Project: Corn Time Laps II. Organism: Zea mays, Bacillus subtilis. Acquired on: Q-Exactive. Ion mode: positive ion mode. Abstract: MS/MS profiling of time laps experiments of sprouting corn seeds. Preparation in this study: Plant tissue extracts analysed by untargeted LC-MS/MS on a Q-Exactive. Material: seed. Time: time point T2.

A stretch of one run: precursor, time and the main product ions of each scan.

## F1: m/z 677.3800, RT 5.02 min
677.3725/100; 515.3192/10; 365.1065/1; 277.0891/12

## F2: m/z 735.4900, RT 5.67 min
735.4921/46; 623.4998/100; 601.5157/11; 274.7109/5; 265.8243/6; 184.0737/20; 134.9819/80; 81.0700/8

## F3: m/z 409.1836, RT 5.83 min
391.3581/2; 297.1672/3; 204.0878/23; 172.1156/100; 116.0529/77; 89.0421/4

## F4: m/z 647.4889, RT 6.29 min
647.4962/100; 637.2403/2; 591.3593/20; 535.2952/28; 511.4656/2; 479.2365/20; 442.0517/2; 423.1720/13; 391.2456/12; 367.1095/8; 335.2192/17

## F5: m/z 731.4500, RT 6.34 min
731.4539/100; 724.2697/7; 602.5208/24; 475.2190/20; 453.2378/8; 404.2452/5; 325.2083/6; 260.0269/5; 156.9639/22; 124.9372/5; 108.1367/4

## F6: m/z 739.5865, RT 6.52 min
611.1422/2; 326.1588/7; 308.1487/100; 290.1387/20; 280.1540/6; 272.1260/3; 262.1439/11; 244.1336/24; 234.1489/15; 217.1229/2; 216.1383/11; 150.0919/2

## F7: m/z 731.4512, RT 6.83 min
731.4601/100; 602.5203/21; 475.2174/12; 453.2360/5; 451.2198/4; 337.7348/4; 325.2115/6; 301.2094/16; 163.1480/3; 157.1984/3; 156.9641/23; 124.9376/3; 90.0990/3

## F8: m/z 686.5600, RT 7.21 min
520.9728/3; 315.1425/11; 297.1338/19; 271.0822/3; 259.0826/10; 241.0708/100; 223.0606/24; 197.0809/28; 195.0655/29; 179.0699/5; 169.0858/11; 169.0497/34; 167.0693/5; 161.0438/3; 151.0757/23; 141.0548/5; 123.0805/6

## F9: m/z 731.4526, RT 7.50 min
731.4595/100; 602.5233/16; 475.2195/16; 471.2922/3; 453.2347/10; 451.2193/10; 429.2328/3; 412.3680/3; 325.2107/6; 322.2484/3; 313.2074/3; 301.2107/6; 266.2337/3; 170.8699/3; 156.9634/22; 147.9989/2; 124.9379/4; 113.9050/3; 97.0654/3

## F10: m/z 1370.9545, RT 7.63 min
917.8115/3; 709.5059/7; 708.5067/4; 664.4570/68; 663.4542/76; 608.3949/43; 607.3908/57; 553.3349/2; 552.3320/38; 551.3275/53; 536.0836/2; 510.2051/2; 497.2698/2; 496.2697/60; 495.2659/100; 440.2072/28; 439.2022/57; 384.1437/9; 383.1401/23; 327.0766/8; 253.9793/2

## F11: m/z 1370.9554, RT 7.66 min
708.5140/9; 664.4559/7; 663.4542/89; 608.3945/4; 607.3914/54; 552.3272/3; 551.3280/50; 496.2704/6; 495.2658/100; 439.2032/45; 383.1406/17; 327.0771/5

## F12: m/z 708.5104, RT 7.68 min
663.4537/37; 607.3911/51; 551.3281/50; 495.2656/100; 439.2032/49; 383.1404/26; 327.0775/11

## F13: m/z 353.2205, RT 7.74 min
230.1401/100; 148.0869/18; 124.0869/15; 83.0605/4
